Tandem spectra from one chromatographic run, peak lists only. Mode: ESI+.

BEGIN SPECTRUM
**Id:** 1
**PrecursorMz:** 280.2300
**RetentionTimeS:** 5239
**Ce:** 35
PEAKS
262.231		1.000
244.162		0.725
210.125		0.265
224.220		0.232
209.193		0.189
196.089		0.166
122.938		0.162
138.028		0.160
151.187		0.141
137.018		0.134
165.076		0.105
261.139		0.104
124.097		0.102
166.042		0.101
192.168		0.097
94.988		0.097
182.048		0.095
195.183		0.093
END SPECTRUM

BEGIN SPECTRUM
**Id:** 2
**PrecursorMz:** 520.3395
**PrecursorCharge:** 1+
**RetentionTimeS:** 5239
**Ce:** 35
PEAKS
503.557		1.000
183.965		0.535
502.663		0.239
185.038		0.140
451.505		0.066
423.464		0.058
437.350		0.035
433.425		0.027
267.275		0.027
439.403		0.027
395.443		0.025
397.155		0.024
337.411		0.023
281.316		0.020
465.530		0.018
212.938		0.018
405.397		0.018
471.537		0.015
END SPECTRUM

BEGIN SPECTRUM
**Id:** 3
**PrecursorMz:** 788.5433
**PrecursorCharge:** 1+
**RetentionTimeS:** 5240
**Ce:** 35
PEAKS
603.593		1.000
602.992		0.189
771.612		0.012
604.229		0.011
770.777		0.010
END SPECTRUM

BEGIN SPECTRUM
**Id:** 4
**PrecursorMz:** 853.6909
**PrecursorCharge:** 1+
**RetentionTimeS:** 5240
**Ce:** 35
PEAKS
835.646		1.000
817.763		0.245
665.641		0.180
667.669		0.163
681.709		0.143
799.787		0.090
737.659		0.070
753.709		0.049
647.833		0.043
557.535		0.038
663.763		0.032
683.639		0.030
573.639		0.029
719.624		0.029
475.393		0.027
739.616		0.027
597.596		0.026
629.650		0.026
END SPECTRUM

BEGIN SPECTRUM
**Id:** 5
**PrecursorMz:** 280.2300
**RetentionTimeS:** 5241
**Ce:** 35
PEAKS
262.283		1.000
244.212		0.842
261.236		0.406
224.215		0.339
210.156		0.279
195.124		0.213
243.236		0.208
136.991		0.206
209.024		0.204
122.959		0.193
223.143		0.177
196.165		0.161
206.168		0.157
177.070		0.152
150.961		0.147
152.046		0.139
95.055		0.131
191.104		0.130
END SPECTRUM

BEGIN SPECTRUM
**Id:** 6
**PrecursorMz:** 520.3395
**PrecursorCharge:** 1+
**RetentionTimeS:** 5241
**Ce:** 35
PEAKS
503.483		1.000
184.025		0.607
502.587		0.239
185.102		0.143
409.501		0.046
451.493		0.041
439.487		0.034
423.438		0.032
433.332		0.027
465.393		0.021
381.136		0.015
391.444		0.013
405.446		0.013
407.325		0.013
437.441		0.013
363.193		0.011
353.358		0.011
485.532		0.011
END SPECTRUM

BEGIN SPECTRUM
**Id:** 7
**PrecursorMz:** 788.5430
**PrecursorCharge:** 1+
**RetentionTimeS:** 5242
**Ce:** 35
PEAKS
603.589		1.000
602.964		0.204
690.708		0.014
771.461		0.011
END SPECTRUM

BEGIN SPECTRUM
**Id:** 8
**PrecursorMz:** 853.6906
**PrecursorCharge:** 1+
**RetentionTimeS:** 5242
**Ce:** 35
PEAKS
835.730		1.000
836.735		0.493
817.714		0.175
665.652		0.148
667.649		0.136
681.579		0.110
818.716		0.093
799.718		0.080
666.645		0.072
682.647		0.059
557.605		0.054
737.617		0.054
719.652		0.050
668.644		0.045
800.742		0.043
753.711		0.042
647.642		0.040
663.607		0.037
END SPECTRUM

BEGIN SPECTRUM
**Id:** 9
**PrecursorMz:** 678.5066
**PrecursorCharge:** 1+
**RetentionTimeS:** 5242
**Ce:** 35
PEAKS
496.565		1.000
661.099		0.891
478.481		0.876
440.378		0.662
422.351		0.583
509.869		0.441
450.508		0.239
336.226		0.221
642.525		0.197
538.611		0.195
594.563		0.195
661.793		0.165
364.385		0.164
378.339		0.143
435.250		0.142
497.496		0.139
537.460		0.135
468.155		0.131
END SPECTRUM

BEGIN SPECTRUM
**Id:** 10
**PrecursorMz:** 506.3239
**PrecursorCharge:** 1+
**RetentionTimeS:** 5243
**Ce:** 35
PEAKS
488.388		1.000
337.329		0.206
170.040		0.069
END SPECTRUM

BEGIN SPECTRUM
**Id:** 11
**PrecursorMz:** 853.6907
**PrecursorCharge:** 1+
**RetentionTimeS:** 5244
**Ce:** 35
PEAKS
835.695		1.000
836.715		0.481
817.731		0.218
667.710		0.156
681.607		0.135
665.709		0.104
799.634		0.079
818.857		0.075
666.730		0.073
682.641		0.071
737.651		0.063
753.549		0.063
668.665		0.060
647.635		0.044
557.357		0.042
800.745		0.036
475.455		0.034
631.574		0.032
END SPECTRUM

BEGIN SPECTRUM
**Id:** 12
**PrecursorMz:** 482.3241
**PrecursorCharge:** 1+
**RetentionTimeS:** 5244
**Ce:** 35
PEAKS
464.371		1.000
183.995		0.187
END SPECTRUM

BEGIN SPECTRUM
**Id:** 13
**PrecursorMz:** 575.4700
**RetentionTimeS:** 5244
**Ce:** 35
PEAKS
557.471		1.000
389.384		0.287
539.469		0.249
521.501		0.148
461.422		0.096
459.420		0.081
425.398		0.050
387.404		0.050
441.454		0.049
371.370		0.042
403.345		0.041
475.462		0.027
443.435		0.024
439.401		0.018
385.395		0.018
503.589		0.018
451.490		0.016
405.354		0.015
END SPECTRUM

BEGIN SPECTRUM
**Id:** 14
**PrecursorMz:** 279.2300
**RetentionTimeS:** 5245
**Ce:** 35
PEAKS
261.149		1.000
243.177		0.793
209.144		0.386
223.189		0.349
195.128		0.269
136.994		0.251
151.079		0.215
165.076		0.207
177.019		0.170
179.126		0.169
191.122		0.165
95.017		0.156
122.987		0.139
173.048		0.135
205.162		0.130
109.018		0.117
163.140		0.116
181.094		0.110
END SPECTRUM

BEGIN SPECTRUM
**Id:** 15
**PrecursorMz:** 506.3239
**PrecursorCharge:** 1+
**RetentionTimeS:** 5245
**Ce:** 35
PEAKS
488.342		1.000
337.390		0.209
169.933		0.067
END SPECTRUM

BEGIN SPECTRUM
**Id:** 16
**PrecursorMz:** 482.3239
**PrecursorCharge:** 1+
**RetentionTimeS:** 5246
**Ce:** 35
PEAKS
464.409		1.000
184.058		0.192
END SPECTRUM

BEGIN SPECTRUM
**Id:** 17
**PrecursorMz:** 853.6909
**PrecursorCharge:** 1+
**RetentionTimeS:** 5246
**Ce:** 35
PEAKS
836.822		1.000
835.664		0.806
817.787		0.250
818.817		0.179
681.976		0.125
667.666		0.120
665.612		0.110
668.705		0.095
754.674		0.089
799.578		0.082
800.693		0.079
666.743		0.070
557.516		0.068
463.304		0.066
753.734		0.063
559.531		0.062
664.783		0.054
719.745		0.053
END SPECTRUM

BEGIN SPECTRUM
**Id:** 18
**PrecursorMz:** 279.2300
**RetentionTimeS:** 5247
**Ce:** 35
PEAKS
261.211		1.000
243.160		0.696
209.051		0.328
223.150		0.297
195.126		0.222
151.051		0.213
165.111		0.199
179.085		0.178
136.992		0.175
95.025		0.132
177.137		0.125
181.058		0.120
173.128		0.112
187.167		0.111
122.982		0.108
163.046		0.108
191.184		0.091
205.115		0.086
END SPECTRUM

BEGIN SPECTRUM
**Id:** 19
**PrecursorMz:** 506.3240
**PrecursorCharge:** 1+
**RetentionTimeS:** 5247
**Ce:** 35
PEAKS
488.369		1.000
337.386		0.205
170.025		0.071
446.490		0.013
END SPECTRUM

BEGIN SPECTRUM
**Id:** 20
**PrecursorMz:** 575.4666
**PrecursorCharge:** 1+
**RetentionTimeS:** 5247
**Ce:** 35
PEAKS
557.469		1.000
389.374		0.278
539.533		0.217
521.543		0.148
461.516		0.090
371.368		0.075
403.481		0.065
425.411		0.040
441.363		0.038
443.379		0.034
459.449		0.028
503.506		0.024
475.489		0.023
451.457		0.017
439.341		0.017
391.463		0.016
269.338		0.012
413.405		0.011
END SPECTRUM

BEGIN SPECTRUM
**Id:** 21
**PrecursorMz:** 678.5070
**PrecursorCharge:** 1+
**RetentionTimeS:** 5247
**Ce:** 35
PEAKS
661.484		1.000
478.587		0.788
422.428		0.742
617.237		0.736
496.128		0.592
575.480		0.553
660.611		0.539
591.817		0.525
594.518		0.460
619.464		0.405
553.354		0.358
505.406		0.345
633.457		0.318
643.559		0.316
451.389		0.285
642.626		0.283
436.408		0.273
565.459		0.262
END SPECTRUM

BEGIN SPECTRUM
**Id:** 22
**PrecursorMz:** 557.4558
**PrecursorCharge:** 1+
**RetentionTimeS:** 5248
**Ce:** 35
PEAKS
539.426		1.000
521.481		0.729
503.504		0.134
423.464		0.079
415.402		0.076
387.461		0.071
487.451		0.058
409.403		0.045
451.496		0.041
401.432		0.034
473.470		0.032
437.471		0.032
265.196		0.032
369.359		0.030
419.463		0.030
279.250		0.028
501.538		0.028
433.468		0.027
END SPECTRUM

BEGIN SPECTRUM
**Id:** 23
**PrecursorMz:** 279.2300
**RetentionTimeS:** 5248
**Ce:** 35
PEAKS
261.201		1.000
243.265		0.803
209.097		0.436
223.155		0.343
195.089		0.285
136.991		0.263
165.117		0.203
151.008		0.193
123.019		0.182
181.019		0.166
179.110		0.159
177.088		0.158
191.118		0.158
173.162		0.142
94.988		0.121
163.102		0.119
205.124		0.118
219.087		0.109
END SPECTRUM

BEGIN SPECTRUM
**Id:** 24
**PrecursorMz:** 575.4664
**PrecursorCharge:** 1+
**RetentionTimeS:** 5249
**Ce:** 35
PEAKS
557.573		1.000
389.418		0.279
539.536		0.254
461.480		0.156
521.674		0.084
371.253		0.075
459.484		0.074
425.374		0.046
443.310		0.043
475.480		0.042
373.155		0.021
431.323		0.019
353.373		0.015
439.223		0.014
423.427		0.013
355.414		0.012
369.355		0.011
478.553		0.011
END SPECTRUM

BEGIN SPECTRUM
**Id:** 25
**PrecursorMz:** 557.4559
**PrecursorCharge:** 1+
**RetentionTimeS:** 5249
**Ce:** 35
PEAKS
539.477		1.000
521.454		0.777
503.548		0.095
487.530		0.070
423.395		0.050
409.368		0.049
397.350		0.041
459.457		0.038
473.562		0.038
369.308		0.037
437.353		0.034
401.385		0.033
413.417		0.033
433.518		0.030
429.410		0.030
351.361		0.027
501.386		0.027
451.326		0.026
END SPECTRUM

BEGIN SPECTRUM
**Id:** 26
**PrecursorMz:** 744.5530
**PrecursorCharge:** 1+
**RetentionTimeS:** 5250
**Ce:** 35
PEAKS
603.623		1.000
685.244		0.197
727.308		0.131
508.385		0.116
595.666		0.056
541.428		0.050
478.492		0.037
421.042		0.034
725.495		0.034
703.643		0.025
726.396		0.022
728.646		0.021
512.292		0.019
268.949		0.018
END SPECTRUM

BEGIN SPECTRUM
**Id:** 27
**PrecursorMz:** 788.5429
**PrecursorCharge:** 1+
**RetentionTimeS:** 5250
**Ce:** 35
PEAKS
604.575		1.000
603.875		0.364
771.507		0.052
772.436		0.044
609.699		0.037
469.389		0.033
691.545		0.023
523.462		0.022
353.380		0.022
753.577		0.017
683.665		0.014
512.210		0.013
505.143		0.012
577.641		0.012
520.400		0.012
671.392		0.012
605.294		0.012
441.123		0.011
END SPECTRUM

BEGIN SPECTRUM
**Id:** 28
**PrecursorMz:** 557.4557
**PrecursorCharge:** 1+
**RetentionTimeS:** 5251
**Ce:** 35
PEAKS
539.426		1.000
521.462		0.767
503.541		0.122
415.485		0.080
487.462		0.072
459.521		0.054
423.418		0.053
473.468		0.041
437.537		0.040
401.445		0.039
409.435		0.033
433.476		0.033
419.502		0.032
369.336		0.031
279.286		0.028
395.485		0.028
493.601		0.027
265.242		0.027
END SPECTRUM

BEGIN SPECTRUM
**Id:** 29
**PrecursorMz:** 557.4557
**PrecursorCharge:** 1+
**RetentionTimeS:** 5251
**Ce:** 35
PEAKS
521.479		1.000
539.522		0.928
540.463		0.482
522.470		0.419
423.371		0.115
415.456		0.103
503.446		0.100
504.524		0.097
487.553		0.089
401.453		0.084
473.409		0.078
395.302		0.076
387.468		0.074
429.504		0.065
409.362		0.064
501.602		0.062
279.241		0.060
373.384		0.057
END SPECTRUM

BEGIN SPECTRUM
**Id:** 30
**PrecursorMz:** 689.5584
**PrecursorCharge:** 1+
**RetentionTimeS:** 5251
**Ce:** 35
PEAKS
671.673		1.000
671.007		0.309
680.014		0.064
567.441		0.058
433.167		0.036
488.439		0.034
469.485		0.027
589.602		0.023
532.284		0.019
508.326		0.017
629.407		0.014
630.074		0.012
612.364		0.011
END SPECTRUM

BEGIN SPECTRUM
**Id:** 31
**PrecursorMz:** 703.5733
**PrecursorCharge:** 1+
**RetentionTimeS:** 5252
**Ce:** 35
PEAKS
685.499		1.000
686.577		0.423
578.689		0.053
644.315		0.050
626.380		0.043
563.509		0.039
614.379		0.034
330.339		0.022
336.333		0.021
422.390		0.017
669.532		0.013
364.292		0.012
END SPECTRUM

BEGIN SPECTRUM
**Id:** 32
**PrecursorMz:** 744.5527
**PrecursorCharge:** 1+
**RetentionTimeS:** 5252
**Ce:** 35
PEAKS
603.576		1.000
685.233		0.220
647.681		0.170
646.918		0.119
727.172		0.107
615.427		0.105
325.236		0.099
436.010		0.090
616.700		0.083
403.015		0.060
502.777		0.045
697.454		0.035
344.100		0.035
687.551		0.035
699.875		0.027
657.665		0.027
265.262		0.015
END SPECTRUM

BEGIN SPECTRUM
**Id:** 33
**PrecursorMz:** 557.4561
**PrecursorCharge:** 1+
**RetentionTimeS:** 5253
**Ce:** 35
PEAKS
539.472		1.000
521.458		0.940
540.552		0.468
522.516		0.349
503.440		0.164
423.379		0.122
473.543		0.105
487.568		0.105
433.523		0.071
504.594		0.069
459.486		0.068
437.376		0.065
317.333		0.063
451.403		0.063
279.231		0.062
397.468		0.056
409.492		0.056
387.441		0.055
END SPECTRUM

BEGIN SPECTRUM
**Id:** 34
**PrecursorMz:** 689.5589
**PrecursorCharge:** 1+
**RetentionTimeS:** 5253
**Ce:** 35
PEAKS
671.411		1.000
612.493		0.088
672.048		0.053
675.281		0.022
652.904		0.022
351.116		0.020
506.652		0.017
377.358		0.017
493.246		0.014
313.863		0.013
586.626		0.013
239.139		0.012
547.838		0.012
END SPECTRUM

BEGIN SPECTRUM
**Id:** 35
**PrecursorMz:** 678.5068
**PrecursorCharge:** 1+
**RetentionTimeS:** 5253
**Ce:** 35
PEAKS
496.248		1.000
660.751		0.655
493.381		0.530
314.300		0.422
406.431		0.387
468.344		0.285
365.395		0.263
618.761		0.240
661.468		0.217
485.551		0.200
537.419		0.197
443.487		0.174
641.353		0.174
659.934		0.174
536.684		0.108
543.491		0.095
533.812		0.092
477.513		0.073
END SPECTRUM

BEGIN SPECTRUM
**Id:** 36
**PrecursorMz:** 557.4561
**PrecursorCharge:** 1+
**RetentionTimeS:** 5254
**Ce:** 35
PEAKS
539.464		1.000
521.507		0.943
540.458		0.383
522.510		0.299
503.571		0.150
487.527		0.113
423.433		0.083
387.366		0.080
437.393		0.070
459.456		0.069
451.388		0.063
473.458		0.062
409.395		0.062
279.230		0.054
501.457		0.053
465.531		0.049
395.335		0.045
504.695		0.045
END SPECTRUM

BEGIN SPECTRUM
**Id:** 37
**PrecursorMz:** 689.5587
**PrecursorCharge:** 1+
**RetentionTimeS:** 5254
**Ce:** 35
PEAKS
671.454		1.000
672.300		0.069
612.175		0.048
453.497		0.034
654.539		0.030
657.525		0.026
629.337		0.025
451.389		0.024
545.576		0.019
607.297		0.018
606.666		0.016
408.318		0.012
602.559		0.012
END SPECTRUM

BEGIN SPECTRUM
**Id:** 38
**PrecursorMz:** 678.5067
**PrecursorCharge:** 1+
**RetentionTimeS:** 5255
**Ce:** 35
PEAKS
478.326		1.000
660.395		0.839
365.301		0.693
422.407		0.534
364.352		0.485
659.653		0.456
496.431		0.452
646.220		0.441
440.412		0.320
661.237		0.309
573.609		0.286
495.795		0.264
366.190		0.261
591.278		0.182
574.265		0.166
522.600		0.165
619.759		0.121
398.228		0.093
END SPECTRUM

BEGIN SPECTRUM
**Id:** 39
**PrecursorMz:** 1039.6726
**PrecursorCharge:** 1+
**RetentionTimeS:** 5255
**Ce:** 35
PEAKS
520.352		1.000
502.493		0.316
623.358		0.118
534.510		0.056
980.404		0.035
703.217		0.013
1021.583		0.013
443.440		0.010
END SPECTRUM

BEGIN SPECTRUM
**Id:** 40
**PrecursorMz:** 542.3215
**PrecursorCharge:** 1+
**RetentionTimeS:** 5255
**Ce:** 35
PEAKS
483.307		1.000
523.497		0.025
524.436		0.012
359.367		0.010
END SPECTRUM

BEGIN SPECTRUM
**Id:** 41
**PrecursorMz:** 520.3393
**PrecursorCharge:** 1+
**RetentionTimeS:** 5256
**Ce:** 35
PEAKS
502.416		1.000
184.059		0.198
END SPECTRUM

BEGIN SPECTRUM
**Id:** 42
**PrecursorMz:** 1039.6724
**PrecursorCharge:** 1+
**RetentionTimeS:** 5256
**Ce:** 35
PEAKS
520.367		1.000
502.404		0.351
623.399		0.118
534.485		0.054
980.596		0.020
END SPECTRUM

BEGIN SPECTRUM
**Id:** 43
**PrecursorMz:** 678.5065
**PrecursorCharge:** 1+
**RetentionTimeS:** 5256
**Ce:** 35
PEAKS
642.354		1.000
398.843		0.967
269.284		0.828
660.671		0.768
619.193		0.736
364.260		0.693
487.585		0.604
661.500		0.328
659.920		0.291
606.790		0.273
467.975		0.248
412.691		0.234
440.282		0.218
450.677		0.208
341.396		0.205
496.401		0.198
479.131		0.125
536.670		0.112
END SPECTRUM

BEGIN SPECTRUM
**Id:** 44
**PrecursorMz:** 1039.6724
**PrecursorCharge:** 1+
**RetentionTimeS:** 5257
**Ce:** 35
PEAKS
520.361		1.000
502.483		0.341
521.469		0.308
623.246		0.094
503.360		0.090
534.437		0.085
535.463		0.021
624.361		0.021
980.586		0.017
1021.424		0.015
779.984		0.010
END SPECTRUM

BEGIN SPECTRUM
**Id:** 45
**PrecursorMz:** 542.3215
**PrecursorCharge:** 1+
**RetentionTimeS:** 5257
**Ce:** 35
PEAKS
483.384		1.000
523.510		0.018
END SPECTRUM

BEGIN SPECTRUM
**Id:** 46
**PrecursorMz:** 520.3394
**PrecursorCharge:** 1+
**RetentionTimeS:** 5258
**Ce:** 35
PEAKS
502.397		1.000
184.079		0.185
END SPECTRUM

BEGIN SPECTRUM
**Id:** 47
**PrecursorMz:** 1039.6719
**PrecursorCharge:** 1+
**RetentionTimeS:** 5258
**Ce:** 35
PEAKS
520.360		1.000
502.412		0.313
623.350		0.115
534.355		0.053
980.785		0.025
443.361		0.023
END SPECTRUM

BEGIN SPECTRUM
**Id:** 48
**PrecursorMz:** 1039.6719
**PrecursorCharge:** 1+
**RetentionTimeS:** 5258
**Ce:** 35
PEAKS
520.375		1.000
521.438		0.412
502.403		0.356
503.379		0.113
534.499		0.105
623.265		0.062
624.222		0.034
981.738		0.019
980.488		0.018
443.351		0.018
535.472		0.015
444.328		0.013
END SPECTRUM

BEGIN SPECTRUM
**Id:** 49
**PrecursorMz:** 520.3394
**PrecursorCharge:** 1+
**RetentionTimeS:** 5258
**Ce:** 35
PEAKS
504.501		1.000
503.445		0.838
184.016		0.239
185.023		0.064
502.607		0.052
186.109		0.036
END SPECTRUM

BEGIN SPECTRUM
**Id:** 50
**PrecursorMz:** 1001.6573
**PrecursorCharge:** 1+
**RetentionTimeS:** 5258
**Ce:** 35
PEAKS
520.452		1.000
482.346		0.637
464.486		0.255
502.422		0.253
585.323		0.085
623.359		0.073
534.543		0.063
496.336		0.052
983.623		0.029
443.046		0.020
405.213		0.015
605.648		0.010
END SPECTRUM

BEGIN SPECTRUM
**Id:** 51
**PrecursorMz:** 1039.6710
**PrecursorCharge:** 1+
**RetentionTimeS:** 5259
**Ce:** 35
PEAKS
520.354		1.000
521.365		0.362
502.401		0.350
503.519		0.146
623.348		0.126
534.490		0.072
624.368		0.033
535.408		0.031
981.607		0.015
980.738		0.011
703.252		0.010
END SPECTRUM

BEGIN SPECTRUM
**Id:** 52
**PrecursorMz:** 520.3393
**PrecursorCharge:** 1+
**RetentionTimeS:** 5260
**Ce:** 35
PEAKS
504.315		1.000
184.032		0.124
502.487		0.024
185.071		0.023
186.166		0.020
END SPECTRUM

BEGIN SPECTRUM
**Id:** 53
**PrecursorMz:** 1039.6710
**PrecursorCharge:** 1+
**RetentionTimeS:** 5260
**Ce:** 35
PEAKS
521.347		1.000
520.376		0.839
522.439		0.462
503.450		0.284
502.511		0.268
504.500		0.154
624.370		0.098
534.362		0.071
625.272		0.062
535.666		0.050
623.537		0.037
536.456		0.035
981.706		0.034
1022.592		0.027
445.394		0.022
622.850		0.022
443.331		0.019
END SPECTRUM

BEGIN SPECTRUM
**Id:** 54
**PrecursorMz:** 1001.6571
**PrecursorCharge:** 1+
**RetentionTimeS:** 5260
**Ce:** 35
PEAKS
520.385		1.000
482.490		0.762
502.398		0.369
464.399		0.306
623.214		0.109
534.386		0.100
585.256		0.088
496.354		0.047
942.747		0.036
405.348		0.015
END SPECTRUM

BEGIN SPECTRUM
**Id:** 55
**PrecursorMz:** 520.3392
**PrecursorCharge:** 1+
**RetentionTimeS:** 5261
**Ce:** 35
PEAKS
502.435		1.000
503.508		0.364
184.014		0.214
END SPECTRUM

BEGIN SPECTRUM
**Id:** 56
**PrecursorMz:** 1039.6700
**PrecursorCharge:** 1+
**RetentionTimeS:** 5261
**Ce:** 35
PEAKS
521.366		1.000
520.396		0.768
522.384		0.342
503.542		0.295
502.465		0.271
504.612		0.145
624.487		0.090
534.541		0.073
625.472		0.058
623.292		0.055
535.459		0.053
536.449		0.041
705.706		0.014
981.451		0.012
END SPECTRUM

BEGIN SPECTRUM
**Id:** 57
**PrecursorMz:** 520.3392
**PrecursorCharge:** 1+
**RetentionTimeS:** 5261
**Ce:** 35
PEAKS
503.406		1.000
504.438		0.239
184.055		0.142
185.021		0.042
END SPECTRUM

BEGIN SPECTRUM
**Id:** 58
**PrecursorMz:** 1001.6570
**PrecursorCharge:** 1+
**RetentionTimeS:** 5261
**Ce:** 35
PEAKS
520.435		1.000
482.341		0.696
502.514		0.376
464.449		0.282
585.297		0.082
623.371		0.077
496.710		0.051
942.575		0.050
534.530		0.039
496.031		0.023
405.313		0.018
983.508		0.015
END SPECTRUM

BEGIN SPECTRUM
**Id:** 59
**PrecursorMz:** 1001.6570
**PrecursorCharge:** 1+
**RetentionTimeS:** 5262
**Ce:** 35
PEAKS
520.320		1.000
482.420		0.889
521.461		0.842
464.445		0.620
483.448		0.616
502.391		0.338
503.375		0.302
465.449		0.164
496.529		0.154
585.223		0.139
623.422		0.081
586.561		0.062
534.353		0.062
624.370		0.058
535.473		0.055
943.637		0.035
497.495		0.027
443.215		0.022
END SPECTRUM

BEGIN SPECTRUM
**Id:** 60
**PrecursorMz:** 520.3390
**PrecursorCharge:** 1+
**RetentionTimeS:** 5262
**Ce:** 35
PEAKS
502.431		1.000
503.384		0.239
184.037		0.174
END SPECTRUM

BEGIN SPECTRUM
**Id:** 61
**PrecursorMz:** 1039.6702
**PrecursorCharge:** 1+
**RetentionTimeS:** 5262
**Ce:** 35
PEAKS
521.353		1.000
520.439		0.883
503.444		0.328
502.407		0.264
522.489		0.124
624.342		0.112
623.401		0.100
535.427		0.072
534.394		0.063
504.493		0.042
981.726		0.041
625.390		0.012
536.407		0.012
1022.312		0.011
END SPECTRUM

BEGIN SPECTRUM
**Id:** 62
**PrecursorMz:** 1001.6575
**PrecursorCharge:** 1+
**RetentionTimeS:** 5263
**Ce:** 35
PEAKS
520.386		1.000
521.466		0.668
482.381		0.598
483.464		0.532
502.420		0.511
464.512		0.309
503.485		0.281
623.447		0.204
465.437		0.137
943.449		0.076
624.395		0.068
665.750		0.067
585.258		0.061
534.328		0.052
840.513		0.029
402.836		0.028
839.588		0.022
463.862		0.018
END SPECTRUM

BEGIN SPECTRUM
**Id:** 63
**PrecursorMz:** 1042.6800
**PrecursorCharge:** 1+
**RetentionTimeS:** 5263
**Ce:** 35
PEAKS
521.369		1.000
522.425		0.588
520.354		0.542
503.464		0.274
504.491		0.204
502.434		0.203
523.505		0.158
535.505		0.111
624.498		0.084
625.388		0.074
623.513		0.059
536.479		0.056
505.398		0.045
982.716		0.043
534.429		0.034
983.749		0.028
626.451		0.026
1023.864		0.021
END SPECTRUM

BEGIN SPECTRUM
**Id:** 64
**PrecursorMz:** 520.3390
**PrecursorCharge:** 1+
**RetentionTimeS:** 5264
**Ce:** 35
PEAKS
502.424		1.000
503.494		0.497
183.999		0.228
185.043		0.015
END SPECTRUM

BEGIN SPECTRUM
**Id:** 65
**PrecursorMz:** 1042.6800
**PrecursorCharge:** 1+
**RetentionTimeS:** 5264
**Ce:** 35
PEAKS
521.363		1.000
522.381		0.761
504.460		0.383
520.314		0.323
503.419		0.317
523.356		0.308
502.560		0.282
505.496		0.072
625.216		0.071
624.361		0.071
535.538		0.065
982.660		0.040
626.347		0.034
1024.182		0.028
1022.601		0.027
706.185		0.022
983.649		0.021
536.647		0.020
END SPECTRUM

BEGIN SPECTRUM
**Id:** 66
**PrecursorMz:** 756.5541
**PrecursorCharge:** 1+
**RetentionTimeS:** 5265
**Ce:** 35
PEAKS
474.455		1.000
728.430		0.634
END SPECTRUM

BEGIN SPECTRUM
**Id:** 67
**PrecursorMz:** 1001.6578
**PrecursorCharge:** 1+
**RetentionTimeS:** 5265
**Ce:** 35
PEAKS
520.398		1.000
482.271		0.945
464.451		0.630
483.332		0.485
521.447		0.479
503.394		0.392
502.330		0.382
465.428		0.271
623.438		0.219
585.524		0.217
624.316		0.162
496.194		0.120
534.707		0.086
484.063		0.065
943.858		0.061
961.779		0.058
586.429		0.054
984.620		0.054
END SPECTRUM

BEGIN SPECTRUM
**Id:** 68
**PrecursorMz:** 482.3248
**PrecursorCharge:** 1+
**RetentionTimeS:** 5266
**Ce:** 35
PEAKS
464.457		1.000
184.071		0.185
END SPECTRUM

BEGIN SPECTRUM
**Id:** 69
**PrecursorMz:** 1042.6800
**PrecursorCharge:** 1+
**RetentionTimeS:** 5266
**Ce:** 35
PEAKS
521.427		1.000
522.402		0.654
520.470		0.528
503.484		0.271
523.370		0.239
504.487		0.238
502.712		0.198
625.363		0.139
624.441		0.070
534.508		0.042
536.350		0.039
982.759		0.039
505.472		0.039
626.356		0.036
623.489		0.034
445.477		0.026
535.369		0.019
444.363		0.018
END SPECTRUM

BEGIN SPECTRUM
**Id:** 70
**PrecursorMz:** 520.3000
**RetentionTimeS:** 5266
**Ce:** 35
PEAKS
502.400		1.000
184.058		0.175
END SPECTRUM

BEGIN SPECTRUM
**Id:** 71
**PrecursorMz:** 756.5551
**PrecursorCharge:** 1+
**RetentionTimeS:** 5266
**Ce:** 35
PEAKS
738.695		1.000
536.299		0.796
615.404		0.678
457.013		0.554
478.545		0.550
581.249		0.503
496.282		0.454
523.551		0.266
518.028		0.213
614.582		0.191
END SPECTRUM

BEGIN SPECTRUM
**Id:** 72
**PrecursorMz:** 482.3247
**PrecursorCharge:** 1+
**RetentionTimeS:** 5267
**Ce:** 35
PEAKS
464.363		1.000
184.026		0.236
END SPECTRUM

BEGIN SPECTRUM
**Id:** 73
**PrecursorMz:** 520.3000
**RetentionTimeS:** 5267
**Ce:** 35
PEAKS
502.407		1.000
184.032		0.150
END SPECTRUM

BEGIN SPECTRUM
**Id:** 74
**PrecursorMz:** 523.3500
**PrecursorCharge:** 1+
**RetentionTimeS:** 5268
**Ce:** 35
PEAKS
505.277		1.000
184.096		0.096
503.528		0.094
185.063		0.061
186.119		0.043
187.081		0.011
END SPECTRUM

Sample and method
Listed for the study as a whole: food metagenome, blank sample
Instrument: LTQ-FT (Thermo Fisher Scientific)
Sample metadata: food: Bread; organism: food metagenome
Study: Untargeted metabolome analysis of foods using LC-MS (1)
